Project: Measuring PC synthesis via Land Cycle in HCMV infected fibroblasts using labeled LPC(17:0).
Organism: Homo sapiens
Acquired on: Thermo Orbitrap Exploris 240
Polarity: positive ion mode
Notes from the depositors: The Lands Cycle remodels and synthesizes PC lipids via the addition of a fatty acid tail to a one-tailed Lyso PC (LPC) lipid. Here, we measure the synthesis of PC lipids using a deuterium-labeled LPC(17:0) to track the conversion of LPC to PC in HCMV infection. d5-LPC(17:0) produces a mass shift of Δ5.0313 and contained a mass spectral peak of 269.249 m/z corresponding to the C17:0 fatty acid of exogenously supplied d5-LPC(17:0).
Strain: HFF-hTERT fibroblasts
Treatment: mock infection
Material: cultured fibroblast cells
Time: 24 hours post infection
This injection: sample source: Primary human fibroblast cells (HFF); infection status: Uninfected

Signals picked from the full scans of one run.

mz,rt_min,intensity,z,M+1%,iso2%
453.394,6.96,2.2e5,-,-,-
714.506,6.96,1.6e5,-,-,-
427.414,6.96,1.6e5,-,-,-
965.616,6.96,1.3e5,-,-,-
832.507,6.96,1.2e5,-,-,-
1226.808,6.96,1.2e5,-,-,-
830.568,6.96,1.1e5,-,-,-
536.165,6.96,8.8e4,-,-,-
711.569,6.98,5.3e5,-,-,-
693.613,6.98,3.5e5,1,43,-
767.538,6.98,2.1e5,-,-,-
736.584,6.98,1.9e5,-,-,-
751.572,6.98,1.7e5,-,-,-
960.661,6.98,1.3e5,-,-,-
454.397,6.98,1.1e5,-,-,-
424.217,6.99,9.3e4,-,-,-
677.582,7.00,5.1e5,1,52,14
530.420,7.00,2.5e5,1,41,-
990.699,7.00,2.1e5,1,79,-
1001.530,7.00,2.0e5,1,49,-
815.707,7.00,1.6e5,-,-,-
795.559,7.00,1.3e5,-,-,-
550.353,7.00,1.3e5,-,-,-
1066.723,7.00,1.1e5,-,-,-
937.556,7.00,8.7e4,-,-,-
798.503,7.00,8.7e4,-,-,-
440.358,7.00,6.4e4,-,-,-
1194.817,7.02,5.4e5,1,65,33
909.543,7.02,2.6e5,1,64,-
558.485,7.02,2.5e5,-,-,-
1488.891,7.02,2.0e5,1,95,-
612.181,7.02,1.3e5,-,-,-
494.411,7.02,8.5e4,-,-,-
479.392,7.02,8.0e4,-,-,-
1278.912,7.02,6.0e4,-,-,-
1466.909,7.03,4.4e5,1,77,31
534.524,7.03,3.6e5,-,-,-
776.521,7.03,2.7e5,1,40,-
712.572,7.03,2.4e5,-,-,-
1483.936,7.03,2.3e5,1,81,-
820.507,7.03,2.2e5,1,50,-
660.489,7.03,1.1e5,-,-,-
768.552,7.05,5.4e5,-,-,-
818.568,7.05,2.9e5,1,57,-
1259.797,7.05,2.8e5,1,82,-
773.584,7.05,1.2e5,-,-,-
746.511,7.05,1.2e5,-,-,-
825.542,7.05,1.1e5,-,-,-
774.527,7.05,1.1e5,-,-,-
496.361,7.06,5.2e5,-,-,-
811.600,7.06,3.3e5,1,50,-
915.594,7.06,2.9e5,-,-,-
826.558,7.06,2.6e5,1,76,-
719.628,7.06,2.3e5,1,63,-
511.373,7.06,1.9e5,-,-,-
562.410,7.06,1.8e5,-,-,-
937.576,7.06,1.8e5,-,-,-
512.504,7.06,1.7e5,-,-,-
341.305,7.06,1.7e5,-,-,-
767.558,7.06,1.5e5,-,-,-
517.446,7.06,1.4e5,-,-,-
528.410,7.06,1.3e5,-,-,-
515.387,7.06,1.1e5,-,-,-
592.538,7.06,1.1e5,-,-,-
743.586,7.06,1.0e5,-,-,-
544.457,7.06,9.8e4,-,-,-
467.262,7.06,8.5e4,-,-,-
503.356,7.06,6.9e4,-,-,-
865.700,7.07,4.3e5,1,67,-
800.543,7.07,3.2e5,1,79,-
678.506,7.07,2.9e5,1,59,-
655.565,7.07,2.6e5,1,49,-
492.426,7.07,2.6e5,-,-,-
823.527,7.07,2.6e5,-,-,-
864.704,7.07,2.2e5,-,-,-
575.503,7.07,2.1e5,-,-,-
760.584,7.07,1.9e5,-,-,-
402.208,7.07,1.9e5,-,-,-
938.579,7.07,1.8e5,-,-,-
824.579,7.07,1.7e5,-,-,-
419.243,7.07,1.6e5,-,-,-
420.219,7.07,1.6e5,-,-,-
251.164,7.07,1.3e5,-,-,-
531.462,7.07,1.3e5,-,-,-
258.270,7.07,8.6e4,-,-,-
856.584,7.07,8.3e4,-,-,-
460.306,7.07,7.3e4,-,-,-
786.503,7.09,5.8e5,1,64,-
774.503,7.09,5.1e5,1,57,-
702.506,7.09,4.6e5,1,41,-
769.555,7.09,3.5e5,-,-,-
662.500,7.09,2.9e5,1,45,-
810.524,7.09,2.7e5,-,-,-
805.574,7.09,2.2e5,-,-,-
779.536,7.09,2.2e5,-,-,-
824.543,7.09,1.8e5,-,-,-
654.400,7.09,1.8e5,-,-,-
762.587,7.09,1.6e5,-,-,-
576.506,7.09,1.3e5,-,-,-
462.266,7.09,1.3e5,-,-,-
422.217,7.09,1.2e5,-,-,-
760.485,7.10,2.3e5,1,68,-
796.485,7.10,2.0e5,-,-,-
972.733,7.10,1.9e5,-,-,-
808.485,7.10,1.8e5,1,83,-
1307.794,7.10,1.8e5,-,-,-
576.496,7.10,1.6e5,-,-,-
816.506,7.10,1.4e5,-,-,-
810.681,7.10,1.3e5,-,-,-
286.301,7.10,8.6e4,-,-,-
890.509,7.10,8.3e4,-,-,-
807.558,7.11,1.6e5,1,50,-
479.320,7.11,1.1e5,-,-,-
699.255,7.11,1.1e5,-,-,-
777.562,7.11,1.1e5,-,-,-
766.475,7.13,3.2e5,1,30,-
784.485,7.13,2.8e5,1,46,-
524.504,7.13,2.2e5,-,-,-
947.558,7.13,2.1e5,-,-,-
794.589,7.13,2.1e5,1,60,-
800.579,7.13,1.0e5,-,-,-
822.524,7.14,5.6e5,-,-,-
913.576,7.14,4.6e5,1,64,-
631.566,7.14,3.9e5,1,50,-
814.603,7.14,2.8e5,-,-,-
903.594,7.14,2.5e5,1,82,-
799.544,7.14,2.0e5,-,-,-
819.558,7.14,1.9e5,-,-,-
678.543,7.14,1.4e5,-,-,-
509.504,7.14,1.4e5,-,-,-
774.659,7.14,1.3e5,-,-,-
792.610,7.14,1.0e5,-,-,-
908.621,7.15,5.4e5,1,57,-
858.524,7.15,2.3e5,-,-,-
1068.740,7.15,1.8e5,-,-,-
429.310,7.15,1.2e5,-,-,-
935.558,7.15,1.2e5,-,-,-
797.529,7.15,1.1e5,-,-,-
892.598,7.15,1.1e5,-,-,-
710.511,7.17,2.2e5,-,-,-
812.493,7.17,1.9e5,1,79,-
520.436,7.17,9.9e4,-,-,-
306.277,7.17,8.5e4,-,-,-
554.550,7.18,5.0e5,-,-,-
858.620,7.18,3.4e5,1,71,-
839.512,7.18,2.7e5,1,38,-
828.550,7.18,1.8e5,1,67,-
760.607,7.18,1.7e5,-,-,-
508.449,7.18,1.6e5,-,-,-
880.602,7.18,1.5e5,-,-,-
754.558,7.18,1.5e5,-,-,-
761.611,7.18,1.3e5,-,-,-
872.537,7.18,1.2e5,-,-,-
531.272,7.18,9.7e4,-,-,-
607.433,7.18,9.1e4,-,-,-
479.392,7.18,8.3e4,-,-,-
546.360,7.18,7.8e4,-,-,-
394.347,7.19,2.8e5,-,-,-
398.363,7.19,2.4e5,-,-,-
834.502,7.19,2.4e5,1,49,-
817.553,7.19,1.5e5,-,-,-
427.173,7.19,8.2e4,-,-,-
962.676,7.21,4.3e5,1,60,-
709.553,7.21,3.3e5,1,43,-
563.503,7.21,2.8e5,1,38,-
540.535,7.21,2.5e5,-,-,-
860.539,7.21,1.7e5,-,-,-
762.595,7.21,1.6e5,-,-,-
619.566,7.21,1.3e5,-,-,-
363.156,7.21,1.3e5,-,-,-
497.382,7.21,1.0e5,-,-,-
816.472,7.21,9.5e4,-,-,-
569.366,7.21,6.9e4,-,-,-
748.485,7.22,4.5e5,1,54,-
842.625,7.22,2.3e5,-,-,-
838.509,7.22,1.8e5,-,-,-
489.415,7.22,1.7e5,-,-,-
826.595,7.22,1.1e5,-,-,-
484.384,7.22,1.0e5,-,-,-
519.139,7.24,4.9e5,-,-,-
804.550,7.24,4.9e5,-,-,-
299.062,7.24,4.8e5,-,-,-
810.501,7.24,4.4e5,-,-,-
848.537,7.24,4.3e5,1,57,-
816.550,7.24,2.8e5,-,-,-
415.037,7.24,2.0e5,-,-,-
743.606,7.24,2.0e5,-,-,-
274.274,7.24,1.8e5,-,-,-
1080.740,7.24,1.7e5,-,-,-
901.576,7.24,1.6e5,-,-,-
281.051,7.24,1.5e5,-,-,-
896.621,7.24,1.5e5,-,-,-
698.511,7.24,1.3e5,-,-,-
801.543,7.24,1.1e5,-,-,-
796.524,7.25,1.6e5,-,-,-
634.540,7.25,1.4e5,-,-,-
660.489,7.25,1.1e5,-,-,-
728.603,7.26,5.3e5,-,-,-
772.574,7.26,3.5e5,-,-,-
1251.829,7.26,2.4e5,1,93,-
803.557,7.26,1.7e5,-,-,-
854.566,7.26,1.6e5,-,-,-
859.527,7.26,1.3e5,-,-,-
856.504,7.26,1.2e5,-,-,-
828.506,7.26,1.2e5,-,-,-
764.558,7.28,5.3e5,1,46,-
532.509,7.28,3.4e5,-,-,-
884.636,7.28,2.9e5,-,-,-
714.542,7.28,2.7e5,1,62,-
1073.307,7.28,2.3e5,1,102,93
865.527,7.28,2.1e5,-,-,-
777.606,7.28,1.4e5,-,-,-
1128.737,7.29,3.3e5,1,61,-
1106.755,7.29,3.0e5,1,86,-
568.363,7.29,2.1e5,-,-,-
906.618,7.29,1.9e5,-,-,-
843.629,7.29,1.5e5,-,-,-
371.306,7.29,1.1e5,-,-,-
774.501,7.30,4.6e5,1,34,-
572.488,7.30,3.1e5,-,-,-
674.511,7.30,2.9e5,1,52,-
641.554,7.30,2.3e5,-,-,-
400.181,7.30,2.2e5,-,-,-
837.615,7.32,3.0e5,1,78,-
692.522,7.32,3.0e5,1,52,-
498.392,7.32,1.8e5,-,-,-
485.273,7.32,1.7e5,-,-,-
762.580,7.32,1.6e5,-,-,-
830.566,7.33,5.6e5,-,-,-
805.551,7.33,4.4e5,1,30,-
840.573,7.33,3.4e5,-,-,-
814.534,7.33,2.2e5,-,-,-
471.214,7.33,2.0e5,-,-,-
624.236,7.33,1.6e5,-,-,-
782.555,7.34,5.2e5,-,-,-
541.446,7.34,4.8e5,1,43,-
686.199,7.34,3.5e5,1,44,-
826.509,7.34,2.4e5,-,-,-
830.521,7.34,2.2e5,-,-,-
854.531,7.34,1.8e5,-,-,-
588.511,7.34,1.6e5,-,-,-
484.384,7.34,1.2e5,-,-,-
934.636,7.36,4.3e5,-,-,-
784.524,7.36,4.1e5,-,-,-
423.214,7.36,3.0e5,-,-,-
613.518,7.37,3.6e5,-,-,-
657.584,7.37,2.3e5,-,-,-
264.268,7.38,5.3e5,-,-,-
679.598,7.38,5.3e5,1,63,-
1100.939,7.38,3.5e5,-,-,-
853.527,7.38,3.5e5,-,-,-
563.519,7.38,3.4e5,-,-,-
828.574,7.38,2.8e5,-,-,-
437.273,7.38,2.5e5,-,-,-
841.571,7.38,2.3e5,-,-,-
625.623,7.40,5.4e5,-,-,-
576.475,7.40,4.2e5,-,-,-
664.639,7.40,2.4e5,-,-,-
485.272,7.40,2.0e5,-,-,-
274.274,7.40,1.4e5,-,-,-
789.555,7.40,1.2e5,-,-,-
847.597,7.41,5.0e5,1,57,-
700.527,7.41,4.8e5,1,49,-
758.624,7.41,2.6e5,-,-,-
502.410,7.41,2.1e5,-,-,-
251.164,7.41,1.9e5,-,-,-
562.410,7.41,1.7e5,-,-,-
816.574,7.42,3.8e5,1,60,-
542.426,7.42,1.6e5,-,-,-
1469.927,7.42,1.5e5,-,-,-
624.332,7.42,1.4e5,-,-,-
707.490,7.44,5.1e5,1,47,-
1442.058,7.44,4.4e5,1,72,-
831.569,7.44,3.9e5,-,-,-
1464.038,7.44,3.6e5,-,-,-
1458.050,7.44,3.4e5,1,83,-
607.391,7.44,3.2e5,-,-,-
842.566,7.44,3.2e5,-,-,-
1436.069,7.44,3.2e5,-,-,-
583.508,7.44,3.0e5,-,-,-
520.363,7.44,3.0e5,-,-,-
776.675,7.44,2.9e5,-,-,-
765.523,7.44,2.7e5,-,-,-
419.316,7.44,1.8e5,-,-,-
479.319,7.44,1.4e5,-,-,-
531.462,7.44,1.3e5,-,-,-
836.605,7.45,4.0e5,-,-,-
862.554,7.45,3.8e5,1,55,-
824.517,7.45,3.1e5,-,-,-
818.506,7.45,2.7e5,-,-,-
756.493,7.45,2.6e5,-,-,-
1333.833,7.45,2.6e5,-,-,-
450.358,7.45,2.5e5,-,-,-
891.584,7.45,2.0e5,-,-,-
712.527,7.46,2.5e5,-,-,-
830.488,7.46,2.4e5,-,-,-
819.657,7.46,2.2e5,-,-,-
757.621,7.48,5.3e5,-,-,-
741.606,7.48,4.7e5,-,-,-
791.577,7.48,4.2e5,-,-,-
235.169,7.48,2.5e5,-,-,-
740.557,7.48,2.2e5,-,-,-
660.592,7.49,5.1e5,-,-,-
666.687,7.49,4.4e5,-,-,-
377.215,7.49,2.2e5,-,-,-
810.539,7.49,1.8e5,-,-,-
1120.770,7.50,3.7e5,1,91,-
820.641,7.50,2.3e5,-,-,-
710.509,7.50,1.8e5,-,-,-
705.562,7.52,3.8e5,-,-,-
720.580,7.53,4.7e5,-,-,-
546.524,7.53,3.5e5,-,-,-
783.636,7.53,3.4e5,-,-,-
845.673,7.53,3.0e5,-,-,-
1511.124,7.53,2.5e5,-,-,-
788.557,7.53,2.5e5,2,93,-
844.582,7.53,2.3e5,-,-,-
698.254,7.53,1.8e5,-,-,-
840.524,7.54,4.8e5,1,76,-
804.574,7.54,3.4e5,-,-,-
821.645,7.54,2.2e5,-,-,-
707.577,7.56,4.0e5,-,-,-
769.627,7.56,3.4e5,-,-,-
856.503,7.56,2.4e5,-,-,-
872.574,7.56,2.0e5,-,-,-
794.594,7.56,1.9e5,-,-,-
718.592,7.56,1.6e5,-,-,-
728.519,7.57,5.6e5,-,-,-
562.517,7.57,4.8e5,-,-,-
641.655,7.57,3.4e5,-,-,-
624.236,7.57,3.0e5,-,-,-
782.507,7.57,3.0e5,-,-,-
586.452,7.57,2.1e5,-,-,-
803.571,7.58,3.6e5,-,-,-
844.536,7.58,2.8e5,-,-,-
855.584,7.60,4.5e5,-,-,-
738.623,7.60,4.4e5,-,-,-
1536.100,7.60,3.7e5,-,-,-
1558.080,7.60,3.6e5,1,92,-
785.082,7.60,3.6e5,-,-,-
1550.112,7.60,2.5e5,-,-,-
845.556,7.60,1.9e5,-,-,-
806.508,7.61,6.0e5,-,-,-
706.574,7.61,5.6e5,-,-,-
777.561,7.61,5.3e5,-,-,-
714.542,7.61,5.1e5,1,60,-
627.534,7.61,4.2e5,-,-,-
829.637,7.61,3.9e5,-,-,-
868.546,7.61,3.9e5,-,-,-
786.085,7.61,2.9e5,-,-,-
796.076,7.61,2.6e5,-,-,-
466.259,7.61,2.5e5,-,-,-
918.540,7.61,2.3e5,-,-,-
279.159,7.61,1.9e5,-,-,-
528.410,7.61,1.8e5,-,-,-
442.228,7.61,1.7e5,-,-,-
572.436,7.61,1.7e5,-,-,-
1528.128,7.62,4.3e5,1,68,-
1146.322,7.62,3.7e5,1,63,-
760.219,7.62,3.2e5,-,-,-
840.634,7.62,3.0e5,-,-,-
653.655,7.64,5.5e5,-,-,-
824.555,7.64,4.8e5,-,-,-
780.589,7.64,3.7e5,-,-,-
819.608,7.65,4.8e5,-,-,-
1514.110,7.65,2.6e5,1,123,-
771.636,7.65,2.1e5,-,-,-
479.319,7.65,1.8e5,-,-,-
1464.101,7.66,5.2e5,1,125,-
744.634,7.66,4.7e5,-,-,-
842.589,7.66,4.6e5,-,-,-
1486.080,7.66,4.1e5,-,-,-
771.512,7.66,3.3e5,-,-,-
794.640,7.66,2.7e5,-,-,-
1518.147,7.66,2.7e5,-,-,-
844.504,7.66,2.6e5,-,-,-
698.254,7.66,2.3e5,-,-,-
833.673,7.67,3.1e5,-,-,-
377.215,7.67,1.9e5,-,-,-
282.279,7.67,1.7e5,-,-,-
790.624,7.69,4.3e5,-,-,-
1488.093,7.69,3.3e5,-,-,-
893.559,7.69,3.1e5,-,-,-
777.068,7.69,2.2e5,-,-,-
839.630,7.70,5.4e5,-,-,-
624.640,7.70,4.9e5,-,-,-
838.554,7.70,4.7e5,1,69,-
770.507,7.70,3.9e5,-,-,-
825.558,7.70,3.4e5,-,-,-
450.358,7.70,3.2e5,-,-,-
781.593,7.70,2.9e5,-,-,-
866.540,7.70,2.5e5,-,-,-
696.613,7.71,4.4e5,-,-,-
641.546,7.71,3.8e5,-,-,-
816.588,7.71,3.2e5,-,-,-
1200.776,7.71,2.9e5,-,-,-
658.588,7.71,2.9e5,-,-,-
853.646,7.71,1.4e5,-,-,-
804.550,7.73,4.9e5,-,-,-
1182.765,7.73,3.4e5,-,-,-
